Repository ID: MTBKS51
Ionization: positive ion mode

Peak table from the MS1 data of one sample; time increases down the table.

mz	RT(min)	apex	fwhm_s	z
368.327	15.55	4.1e1	2	-
638.652	15.56	1.5e2	17	1
631.589	15.56	1.1e2	3	-
500.425	15.56	9.1e1	3	-
366.320	15.56	7.9e1	6	-
655.583	15.56	7.5e1	4	-
700.672	15.56	7.4e1	8	-
716.696	15.56	5.7e1	7	1
102.088	15.56	4.3e1	6	-
361.266	15.56	4.1e1	7	-
543.463	15.57	1.4e2	7	-
624.541	15.57	8.8e1	3	-
412.393	15.57	8.1e1	5	-
380.332	15.57	7.4e1	12	-
726.659	15.57	6.6e1	7	-
471.366	15.57	6.4e1	12	-
469.361	15.57	5.3e1	6	-
415.310	15.57	5.2e1	6	-
790.592	15.57	5.1e1	11	-
430.443	15.57	4.0e1	7	-
601.541	15.58	1.5e2	16	-
141.990	15.58	1.2e2	18	-
702.549	15.58	9.9e1	5	-
582.492	15.58	9.2e1	3	-
418.345	15.58	5.5e1	7	-
704.538	15.58	3.8e1	6	-
623.621	15.59	1.4e2	8	-
649.635	15.59	1.1e2	4	-
439.406	15.59	9.8e1	16	-
500.526	15.59	9.2e1	6	-
429.327	15.59	5.4e1	9	-
400.392	15.59	5.0e1	9	-
241.889	15.59	4.9e1	14	-
503.439	15.59	1.4e2	51	-
637.648	15.59	1.3e2	9	-
663.642	15.59	9.8e1	5	-
528.560	15.59	8.4e1	5	-
395.343	15.59	7.5e1	6	-
351.277	15.59	7.1e1	10	-
393.318	15.59	6.1e1	7	-
689.672	15.59	5.8e1	21	-
406.347	15.59	5.8e1	23	-
714.680	15.59	5.6e1	10	1
612.550	15.60	1.8e2	19	-
450.411	15.60	1.8e2	76	-
186.986	15.60	1.4e2	30	-
485.383	15.60	1.1e2	8	-
501.417	15.60	1.1e2	5	-
661.630	15.60	1.0e2	3	-
499.403	15.60	8.6e1	24	-
486.505	15.60	8.5e1	5	-
419.333	15.60	7.9e1	5	-
675.662	15.60	7.7e1	12	-
704.685	15.60	6.9e1	3	1
367.311	15.60	4.5e1	4	-
650.657	15.61	1.8e2	7	-
499.507	15.61	1.4e2	9	-
487.391	15.61	1.2e2	14	-
391.295	15.61	1.2e2	17	-
684.612	15.61	1.2e2	4	-
500.518	15.61	1.0e2	31	-
657.589	15.61	9.6e1	4	-
673.647	15.61	7.8e1	8	-
458.469	15.61	6.9e1	4	-
392.321	15.61	6.2e1	10	-
413.387	15.61	6.1e1	9	-
368.320	15.61	4.7e1	3	-
730.714	15.61	3.7e1	3	-
485.490	15.62	1.5e2	43	-
514.534	15.62	1.0e2	22	-
583.600	15.62	9.0e1	9	-
666.685	15.62	8.1e1	11	-
354.307	15.62	7.4e1	6	-
712.652	15.62	7.1e1	7	-
352.304	15.62	5.5e1	6	-
703.560	15.62	5.2e1	4	-
286.912	15.62	4.8e1	9	-
747.566	15.62	4.4e1	21	-
241.893	15.62	3.8e1	6	-
605.576	15.63	1.6e2	8	-
571.498	15.63	1.4e2	5	-
599.524	15.63	1.2e2	3	-
615.562	15.63	1.2e2	3	-
439.397	15.63	1.2e2	18	-
487.398	15.63	1.1e2	7	-
613.539	15.63	1.1e2	7	-
668.624	15.63	1.1e2	5	-
678.687	15.63	9.3e1	3	-
327.274	15.63	4.1e1	12	-
494.822	15.63	3.8e1	4	-
410.363	15.64	1.6e2	13	-
686.643	15.64	1.2e2	14	-
461.389	15.64	1.1e2	18	-
690.676	15.64	1.0e2	10	-
443.341	15.64	9.1e1	14	-
696.622	15.64	8.6e1	6	-
661.643	15.64	8.5e1	3	-
428.423	15.64	8.0e1	6	-
146.987	15.64	6.9e1	42	-
377.308	15.64	6.6e1	5	-
678.247	15.64	4.3e1	6	-
529.563	15.64	3.9e1	6	-
582.501	15.64	1.1e2	4	-
659.625	15.64	8.6e1	6	-
457.453	15.64	7.3e1	4	-
667.692	15.64	4.4e1	8	-
474.411	15.65	1.3e2	11	-
678.670	15.65	1.2e2	3	-
500.418	15.65	1.2e2	9	-
454.369	15.65	9.7e1	6	-
554.460	15.65	9.5e1	8	-
380.330	15.65	7.5e1	6	-
363.277	15.65	6.9e1	4	-
357.268	15.65	5.6e1	8	-
383.352	15.65	4.6e1	4	-
371.328	15.65	4.2e1	4	-
481.346	15.65	4.1e1	7	-
642.589	15.66	1.7e2	8	-
491.442	15.66	1.7e2	18	-
609.611	15.66	1.5e2	8	-
569.580	15.66	1.1e2	6	-
434.375	15.66	1.0e2	42	-
672.523	15.66	6.7e1	4	-
703.680	15.66	4.2e1	6	-
404.327	15.66	3.8e1	3	-
513.521	15.67	1.6e2	17	-
599.537	15.67	1.4e2	3	-
668.603	15.67	1.2e2	3	-
409.360	15.67	9.1e1	11	-
657.600	15.67	8.4e1	2	-
407.338	15.67	7.5e1	6	-
611.525	15.67	7.2e1	4	-
458.378	15.67	6.8e1	4	-
341.290	15.67	6.0e1	9	-
339.350	15.67	4.3e1	6	-
672.638	15.68	1.4e2	17	-
425.379	15.68	1.1e2	3	-
611.627	15.68	1.1e2	14	-
651.657	15.68	1.0e2	7	-
583.497	15.68	8.3e1	5	-
406.343	15.68	7.5e1	14	-
697.625	15.68	6.0e1	5	-
659.508	15.68	5.7e1	4	-
385.346	15.68	5.0e1	6	-
744.567	15.68	4.3e1	5	-
693.697	15.68	4.3e1	6	-
366.319	15.69	8.5e1	5	-
643.598	15.69	7.7e1	9	-
687.647	15.69	7.0e1	9	-
458.370	15.69	6.7e1	5	-
746.549	15.69	6.2e1	3	-
444.363	15.69	5.8e1	5	-
598.640	15.69	5.5e1	5	-
367.315	15.69	5.3e1	3	-
338.345	15.70	1.5e2	13	-
540.441	15.70	1.0e2	12	-
627.564	15.70	9.6e1	14	-
641.574	15.70	7.4e1	6	-
669.293	15.70	5.3e1	3	-
313.246	15.70	4.0e1	6	-
361.262	15.70	3.6e1	5	-
485.499	15.70	1.0e2	6	-
704.695	15.70	9.1e1	5	-
419.334	15.70	8.1e1	5	-
384.355	15.70	8.1e1	18	-
417.329	15.70	4.3e1	4	-
437.385	15.71	1.4e2	21	-
426.407	15.71	1.2e2	13	-
223.995	15.71	1.0e2	25	-
702.685	15.71	9.4e1	14	-
458.476	15.71	6.9e1	6	-
703.542	15.71	6.4e1	6	-
286.909	15.71	4.1e1	6	-
387.274	15.71	3.5e1	4	-
531.468	15.72	1.9e2	41	-
601.549	15.72	1.5e2	12	-
613.544	15.72	1.4e2	5	-
663.659	15.72	9.4e1	13	-
394.350	15.72	7.8e1	16	-
659.521	15.72	7.1e1	5	-
685.642	15.72	5.6e1	5	-
716.691	15.72	5.5e1	5	-
405.330	15.72	5.4e1	4	-
557.592	15.72	4.9e1	5	-
373.253	15.72	3.8e1	3	-
612.543	15.73	1.9e2	7	-
621.612	15.73	1.7e2	33	-
597.611	15.73	1.1e2	3	-
434.378	15.73	1.1e2	12	-
408.360	15.73	1.1e2	7	-
513.420	15.73	9.3e1	5	-
710.644	15.73	6.1e1	3	-
728.703	15.73	4.7e1	5	-
678.681	15.74	1.2e2	5	-
455.439	15.74	1.1e2	13	-
412.381	15.74	8.6e1	3	-
469.360	15.74	7.6e1	10	-
432.365	15.74	6.4e1	8	-
389.291	15.74	4.3e1	5	-
587.528	15.75	1.6e2	6	-
